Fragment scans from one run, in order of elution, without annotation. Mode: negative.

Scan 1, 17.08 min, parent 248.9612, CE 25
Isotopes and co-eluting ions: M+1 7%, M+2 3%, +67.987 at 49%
112.9849: 100

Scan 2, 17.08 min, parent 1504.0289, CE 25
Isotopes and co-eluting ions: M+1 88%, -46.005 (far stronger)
77.8025: 12, 80.5601: 13, 95.4791: 15, 118.5190: 15,
152.9959: 41, 164.3979: 17, 215.7815: 27, 279.2347: 32,
281.2502: 100, 309.2805: 20, 612.8157: 17, 896.5874: 16,
1504.0303: 31

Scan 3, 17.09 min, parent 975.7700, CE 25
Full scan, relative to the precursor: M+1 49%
76.0275: 100, 120.8935: 91, 389.8042: 91, 725.9711: 100

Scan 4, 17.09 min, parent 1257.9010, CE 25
97.9707: 18, 112.9848: 100, 213.9468: 20, 552.9459: 19,
567.1970: 20, 599.1282: 20

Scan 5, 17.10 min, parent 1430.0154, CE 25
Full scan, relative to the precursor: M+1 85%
78.9582: 30, 96.9690: 4, 152.9955: 50, 253.2180: 12,
255.2339: 43, 281.2496: 100, 282.2525: 5, 283.2650: 10,
389.2118: 5, 391.2269: 16, 409.2375: 6, 417.2430: 26,
419.2581: 4, 435.2534: 9, 671.4720: 4, 673.4853: 18,
699.4998: 16, 701.5132: 4, 1430.0156: 14

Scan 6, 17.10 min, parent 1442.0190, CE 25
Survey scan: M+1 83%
78.9582: 30, 96.9690: 5, 152.9957: 42, 193.8831: 4,
201.0410: 4, 214.1420: 4, 215.9615: 9, 253.2177: 15,
255.2332: 14, 267.2336: 33, 279.2346: 8, 281.2496: 100,
282.2539: 4, 295.2663: 6, 391.2265: 7, 403.2273: 11,
417.2406: 24, 435.2520: 12, 678.6835: 5, 685.4854: 14,
699.5044: 11, 1180.5603: 4, 1442.0093: 13

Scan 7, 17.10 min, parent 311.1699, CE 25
146.9607: 8, 174.9560: 100, 223.0396: 3, 301.9492: 5,
311.1696: 78

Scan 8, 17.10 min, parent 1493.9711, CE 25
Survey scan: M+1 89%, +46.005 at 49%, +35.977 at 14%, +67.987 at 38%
88.0842: 9, 152.9957: 32, 215.0872: 14, 215.1066: 13,
246.9553: 10, 255.2334: 47, 277.9500: 11, 281.2496: 100,
378.7111: 10, 417.2416: 17, 831.4576: 24, 1425.9846: 24

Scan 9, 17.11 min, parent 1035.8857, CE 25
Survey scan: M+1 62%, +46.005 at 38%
78.9581: 30, 112.9287: 3, 168.0428: 64, 253.2174: 4,
255.2341: 20, 265.7762: 3, 281.2495: 48, 283.2654: 41,
301.8988: 6, 360.7856: 4, 428.1182: 3, 748.7366: 4,
751.6166: 39, 753.6312: 51, 779.6458: 21, 781.6597: 4,
1035.8882: 100

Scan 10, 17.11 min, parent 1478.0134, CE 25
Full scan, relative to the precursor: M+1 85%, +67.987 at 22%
78.9582: 5, 152.9955: 16, 279.2341: 4, 281.2496: 100,
283.2642: 3, 417.2431: 19, 857.4754: 19, 1478.0153: 27

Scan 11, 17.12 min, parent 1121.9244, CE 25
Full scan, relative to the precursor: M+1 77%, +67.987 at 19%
78.9580: 16, 168.0427: 38, 190.0515: 3, 281.2495: 57,
283.2116: 3, 283.2645: 21, 307.2668: 4, 309.2827: 4,
703.9769: 4, 742.5164: 3, 751.6158: 6, 777.6322: 24,
779.6480: 53, 793.2596: 4, 932.1790: 4, 1061.9019: 100

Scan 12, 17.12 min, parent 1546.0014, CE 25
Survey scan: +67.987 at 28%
78.9583: 7, 86.8870: 5, 104.5675: 5, 152.9956: 22,
215.7578: 12, 218.7718: 6, 254.9435: 7, 279.2336: 6,
281.2496: 100, 281.2825: 9, 417.2426: 13, 474.0523: 6,
855.4470: 6, 857.4742: 30, 1317.1078: 7, 1478.0164: 32,
1533.6815: 7

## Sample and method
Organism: Homo sapiens
Acquired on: ABI Sciex 6600 TripleTOF
Preparation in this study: Cells washed with PBS, extracted with cold methanol/acetonitrile (1:1), dried, redissolved in acetonitrile/water; HILIC (BEH Amide) with ammonium acetate/hydroxide and acetonitrile gradient; AB Sciex 6600 TripleTOF, positive and negative modes.
Strain: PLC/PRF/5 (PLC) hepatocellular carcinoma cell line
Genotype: circLARP2 knockout
Material: Cultured cells
Sample: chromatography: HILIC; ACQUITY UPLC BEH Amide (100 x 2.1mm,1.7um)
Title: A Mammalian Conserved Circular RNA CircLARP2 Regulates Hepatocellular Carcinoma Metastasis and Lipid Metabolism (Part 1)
